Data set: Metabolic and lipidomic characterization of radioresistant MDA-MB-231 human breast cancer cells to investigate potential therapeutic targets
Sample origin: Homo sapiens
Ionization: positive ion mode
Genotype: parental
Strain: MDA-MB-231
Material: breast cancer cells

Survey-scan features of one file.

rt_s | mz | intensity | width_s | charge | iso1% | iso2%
56 | 641.4 | 1.8e4 | 18 | - | - | -
56 | 600.2 | 1.6e4 | 2 | - | - | -
56 | 830.9 | 1.5e4 | 2 | - | - | -
56 | 615.2 | 2.5e4 | 1 | - | - | -
56 | 808.4 | 2.2e4 | 5 | - | - | -
56 | 504.5 | 1.8e4 | 5 | - | - | -
56 | 773.0 | 1.6e4 | 5 | 1 | 66 | -
56 | 831.9 | 1.6e4 | 2 | - | - | -
56 | 641.6 | 1.5e4 | 3 | - | - | -
56 | 660.3 | 1.5e4 | 1 | - | - | -
57 | 640.8 | 1.7e4 | 3 | - | - | -
57 | 680.0 | 1.4e4 | 5 | - | - | -
57 | 613.3 | 1.4e4 | 1 | - | - | -
57 | 1009.1 | 3.1e4 | 2 | - | - | -
57 | 816.9 | 2.8e4 | 11 | - | - | -
57 | 584.8 | 2.0e4 | 5 | - | - | -
57 | 823.8 | 1.9e4 | 10 | - | - | -
57 | 797.0 | 1.6e4 | 1 | - | - | -
57 | 1055.6 | 1.5e4 | 1 | - | - | -
57 | 1073.4 | 1.5e4 | 2 | - | - | -
57 | 642.2 | 1.4e4 | 8 | - | - | -
57 | 734.0 | 2.8e4 | 1 | - | - | -
57 | 821.3 | 2.2e4 | 8 | - | - | -
57 | 612.2 | 2.1e4 | 2 | - | - | -
57 | 685.0 | 1.9e4 | 9 | - | - | -
57 | 1028.9 | 1.8e4 | 1 | - | - | -
57 | 812.8 | 1.7e4 | 2 | - | - | -
57 | 744.4 | 1.6e4 | 5 | - | - | -
57 | 599.0 | 1.6e4 | 8 | - | - | -
57 | 574.5 | 1.4e4 | 1 | - | - | -
57 | 799.2 | 2.2e4 | 11 | - | - | -
57 | 721.0 | 1.5e4 | 1 | - | - | -
57 | 565.1 | 1.5e4 | 6 | - | - | -
57 | 639.8 | 1.5e4 | 1 | - | - | -
57 | 532.2 | 2.0e4 | 6 | - | - | -
57 | 824.5 | 1.8e4 | 1 | - | - | -
57 | 628.1 | 1.6e4 | 2 | - | - | -
57 | 1033.0 | 1.4e4 | 4 | - | - | -
57 | 598.6 | 1.6e4 | 5 | - | - | -
57 | 671.0 | 1.5e4 | 3 | - | - | -
57 | 1071.7 | 1.4e4 | 1 | - | - | -
57 | 782.5 | 2.7e4 | 16 | - | - | -
57 | 747.5 | 2.5e4 | 4 | - | - | -
57 | 576.8 | 2.5e4 | 7 | - | - | -
57 | 1043.3 | 2.1e4 | 6 | - | - | -
57 | 816.8 | 1.9e4 | 2 | - | - | -
57 | 622.9 | 1.8e4 | 7 | - | - | -
57 | 797.2 | 1.8e4 | 9 | - | - | -
57 | 480.6 | 1.7e4 | 11 | - | - | -
57 | 532.1 | 1.6e4 | 5 | - | - | -
57 | 1041.5 | 1.5e4 | 5 | - | - | -
57 | 625.0 | 2.4e4 | 6 | - | - | -
57 | 758.0 | 2.3e4 | 4 | - | - | -
57 | 895.2 | 2.2e4 | 8 | - | - | -
57 | 614.9 | 1.8e4 | 5 | - | - | -
57 | 613.1 | 1.7e4 | 8 | - | - | -
57 | 614.1 | 1.7e4 | 1 | - | - | -
57 | 810.9 | 1.6e4 | 5 | - | - | -
57 | 837.4 | 1.6e4 | 4 | - | - | -
58 | 595.2 | 2.9e4 | 2 | - | - | -
58 | 783.5 | 2.4e4 | 3 | - | - | -
58 | 626.2 | 2.1e4 | 8 | - | - | -
58 | 1036.3 | 1.9e4 | 6 | - | - | -
58 | 1014.7 | 1.8e4 | 5 | - | - | -
58 | 639.5 | 1.7e4 | 7 | - | - | -
58 | 721.7 | 1.6e4 | 1 | - | - | -
58 | 592.4 | 2.2e4 | 2 | - | - | -
58 | 1111.4 | 1.8e4 | 1 | - | - | -
58 | 591.1 | 1.7e4 | 1 | - | - | -
58 | 798.4 | 1.9e4 | 8 | - | - | -
58 | 1168.4 | 1.7e4 | 5 | 1 | 105 | -
58 | 1028.0 | 1.6e4 | 4 | - | - | -
58 | 823.4 | 1.6e4 | 4 | - | - | -
58 | 825.9 | 1.5e4 | 8 | - | - | -
58 | 1056.2 | 1.5e4 | 3 | - | - | -
58 | 733.4 | 2.9e4 | 7 | - | - | -
58 | 718.4 | 2.1e4 | 5 | - | - | -
58 | 776.3 | 2.1e4 | 3 | - | - | -
58 | 775.3 | 1.8e4 | 3 | - | - | -
58 | 614.6 | 1.8e4 | 3 | - | - | -
58 | 730.5 | 1.7e4 | 11 | - | - | -
58 | 1098.2 | 1.6e4 | 2 | - | - | -
58 | 757.7 | 1.6e4 | 2 | - | - | -
58 | 772.6 | 1.9e4 | 10 | - | - | -
58 | 1033.8 | 1.7e4 | 2 | - | - | -
58 | 687.1 | 1.6e4 | 4 | - | - | -
58 | 793.4 | 1.6e4 | 4 | - | - | -
58 | 1035.4 | 1.6e4 | 6 | - | - | -
58 | 831.1 | 1.5e4 | 9 | - | - | -
58 | 600.9 | 1.5e4 | 1 | - | - | -
58 | 766.4 | 1.5e4 | 4 | - | - | -
58 | 537.2 | 1.4e4 | 3 | - | - | -
58 | 1037.5 | 2.0e4 | 4 | - | - | -
58 | 790.7 | 2.0e4 | 8 | - | - | -
58 | 805.2 | 1.8e4 | 1 | - | - | -
58 | 522.8 | 1.7e4 | 7 | - | - | -
58 | 1039.3 | 1.7e4 | 4 | 1 | 68 | -
58 | 894.9 | 1.6e4 | 2 | - | - | -
58 | 780.4 | 1.4e4 | 10 | - | - | -
58 | 610.6 | 3.0e4 | 4 | - | - | -
58 | 720.5 | 2.8e4 | 1 | - | - | -
58 | 564.4 | 2.7e4 | 2 | - | - | -
58 | 504.6 | 1.8e4 | 6 | - | - | -
58 | 1057.3 | 1.6e4 | 4 | 1 | 83 | -
58 | 640.2 | 1.5e4 | 2 | - | - | -
58 | 719.2 | 1.4e4 | 1 | - | - | -
58 | 776.2 | 1.4e4 | 3 | - | - | -
58 | 834.3 | 2.0e4 | 3 | - | - | -
58 | 783.8 | 1.8e4 | 1 | - | - | -
58 | 831.5 | 1.6e4 | 7 | - | - | -
58 | 777.4 | 1.5e4 | 3 | - | - | -
58 | 617.1 | 1.4e4 | 3 | - | - | -
59 | 595.5 | 2.6e4 | 3 | - | - | -
59 | 1038.4 | 2.0e4 | 5 | - | - | -
59 | 798.9 | 2.0e4 | 12 | - | - | -
59 | 813.5 | 1.9e4 | 5 | - | - | -
59 | 1111.1 | 1.7e4 | 1 | - | - | -
59 | 1027.4 | 1.6e4 | 1 | 1 | 71 | -
59 | 1068.7 | 1.5e4 | 1 | - | - | -
59 | 623.8 | 1.5e4 | 4 | - | - | -
59 | 686.5 | 1.4e4 | 3 | - | - | -
59 | 754.5 | 1.7e4 | 3 | - | - | -
59 | 623.9 | 1.6e4 | 2 | - | - | -
59 | 792.6 | 1.6e4 | 5 | - | - | -
59 | 747.5 | 2.3e4 | 2 | - | - | -
59 | 822.6 | 2.1e4 | 9 | - | - | -
59 | 719.5 | 2.0e4 | 7 | - | - | -
59 | 686.1 | 1.9e4 | 6 | - | - | -
59 | 624.1 | 1.7e4 | 3 | - | - | -
59 | 746.6 | 2.9e4 | 5 | - | - | -
59 | 822.8 | 2.2e4 | 2 | - | - | -
59 | 776.8 | 1.6e4 | 2 | - | - | -
59 | 768.5 | 2.1e4 | 3 | - | - | -
59 | 607.9 | 1.9e4 | 7 | - | - | -
59 | 835.2 | 1.9e4 | 2 | - | - | -
59 | 791.0 | 1.8e4 | 9 | - | - | -
59 | 824.1 | 1.7e4 | 13 | - | - | -
59 | 897.6 | 1.4e4 | 2 | - | - | -
59 | 703.5 | 2.1e4 | 3 | - | - | -
59 | 794.4 | 2.0e4 | 2 | 1 | 74 | -
59 | 564.1 | 1.8e4 | 6 | - | - | -
59 | 607.2 | 1.5e4 | 18 | - | - | -
59 | 816.6 | 3.0e4 | 9 | - | - | -
59 | 1010.4 | 3.0e4 | 2 | - | - | -
59 | 585.3 | 2.1e4 | 3 | - | - | -
59 | 770.5 | 1.6e4 | 6 | - | - | -
59 | 1033.3 | 1.5e4 | 6 | - | - | -
59 | 800.2 | 2.9e4 | 2 | - | - | -
59 | 985.4 | 2.3e4 | 6 | - | - | -
59 | 718.7 | 1.7e4 | 3 | - | - | -
59 | 744.4 | 1.7e4 | 9 | - | - | -
59 | 775.4 | 1.7e4 | 3 | - | - | -
59 | 775.9 | 1.4e4 | 5 | - | - | -
60 | 734.6 | 3.1e4 | 4 | - | - | -
60 | 532.2 | 2.4e4 | 6 | 1 | 47 | -
60 | 832.9 | 2.3e4 | 8 | - | - | -
60 | 626.9 | 2.3e4 | 10 | - | - | -
60 | 1057.8 | 2.0e4 | 3 | - | - | -
60 | 810.5 | 1.9e4 | 8 | - | - | -
60 | 896.6 | 1.9e4 | 3 | - | - | -
60 | 1044.7 | 1.5e4 | 1 | - | - | -
60 | 792.2 | 1.4e4 | 3 | - | - | -
60 | 769.5 | 2.3e4 | 5 | - | - | -
60 | 793.1 | 1.6e4 | 1 | - | - | -
60 | 747.0 | 1.6e4 | 2 | - | - | -
60 | 643.2 | 1.6e4 | 3 | - | - | -
60 | 684.4 | 1.4e4 | 1 | - | - | -
60 | 608.9 | 3.1e4 | 12 | - | - | -
60 | 789.9 | 2.9e4 | 5 | - | - | -
60 | 783.5 | 2.1e4 | 2 | - | - | -
60 | 730.5 | 1.7e4 | 3 | - | - | -
60 | 641.8 | 1.6e4 | 1 | - | - | -
60 | 838.3 | 1.6e4 | 1 | - | - | -
60 | 809.3 | 1.6e4 | 11 | - | - | -
60 | 826.0 | 1.5e4 | 3 | - | - | -
60 | 772.4 | 1.5e4 | 9 | - | - | -
60 | 561.1 | 1.4e4 | 3 | - | - | -
60 | 763.5 | 1.4e4 | 4 | - | - | -
60 | 721.3 | 2.4e4 | 10 | - | - | -
60 | 615.2 | 2.3e4 | 1 | - | - | -
60 | 808.6 | 2.2e4 | 12 | - | - | -
60 | 614.9 | 2.0e4 | 2 | - | - | -
60 | 794.4 | 1.8e4 | 11 | - | - | -
60 | 600.3 | 1.6e4 | 4 | - | - | -
60 | 1073.6 | 1.6e4 | 2 | - | - | -
60 | 836.6 | 1.5e4 | 2 | - | - | -
60 | 1035.6 | 1.4e4 | 1 | - | - | -
60 | 578.3 | 3.1e4 | 11 | - | - | -
60 | 599.5 | 1.8e4 | 2 | - | - | -
60 | 600.7 | 1.7e4 | 6 | - | - | -
60 | 522.4 | 1.7e4 | 5 | - | - | -
60 | 627.9 | 1.6e4 | 6 | - | - | -
60 | 677.1 | 1.4e4 | 16 | - | - | -
60 | 746.5 | 2.8e4 | 4 | - | - | -
60 | 593.0 | 2.7e4 | 5 | - | - | -
60 | 627.2 | 2.0e4 | 5 | 1 | 60 | -
60 | 796.6 | 1.9e4 | 6 | - | - | -
60 | 719.4 | 1.9e4 | 6 | - | - | -
60 | 826.7 | 1.8e4 | 2 | - | - | -
60 | 591.3 | 1.7e4 | 2 | - | - | -
